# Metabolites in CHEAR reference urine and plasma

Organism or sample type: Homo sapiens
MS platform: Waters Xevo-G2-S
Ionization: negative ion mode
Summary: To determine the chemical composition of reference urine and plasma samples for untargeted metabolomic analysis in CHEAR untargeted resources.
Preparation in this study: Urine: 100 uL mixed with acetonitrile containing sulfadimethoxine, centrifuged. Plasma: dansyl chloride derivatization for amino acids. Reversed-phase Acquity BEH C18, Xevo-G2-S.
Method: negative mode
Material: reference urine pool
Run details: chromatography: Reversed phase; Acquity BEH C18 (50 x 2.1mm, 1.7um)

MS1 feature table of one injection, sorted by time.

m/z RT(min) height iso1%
547.057 4.08 2.7e4 -
349.019 4.08 2.0e4 -
371.001 4.08 1.2e4 -
146.046 4.08 9.8e3 -
164.056 4.08 9.4e3 -
135.971 4.08 8.5e3 -
128.928 4.08 7.3e3 -
667.019 4.08 6.0e3 -
141.030 4.08 5.0e3 -
406.996 4.08 5.0e3 -
175.024 4.08 4.4e3 -
579.021 4.08 4.2e3 -
489.009 4.08 3.7e3 -
86.025 4.08 3.7e3 -
449.013 4.08 3.6e3 -
233.041 4.08 3.5e3 -
336.865 4.09 1.9e4 -
333.059 4.09 6.7e3 -
666.992 4.09 4.7e3 -
396.998 4.09 4.2e3 -
450.997 4.09 3.8e3 -
344.110 4.11 1.9e4 -
475.040 4.11 1.6e4 -
435.044 4.11 9.7e3 -
155.865 4.11 6.1e3 -
330.865 4.11 4.1e3 -
699.001 4.11 3.3e3 -
232.984 4.11 3.1e3 -
384.028 4.13 3.2e4 -
292.905 4.13 1.3e4 -
406.010 4.13 1.1e4 -
166.018 4.13 8.5e3 -
470.988 4.13 4.3e3 -
534.999 4.13 3.9e3 -
215.067 4.14 1.8e4 -
331.046 4.14 1.5e4 -
233.077 4.14 1.0e4 -
358.991 4.14 6.2e3 -
368.999 4.14 5.0e3 -
657.007 4.14 4.6e3 -
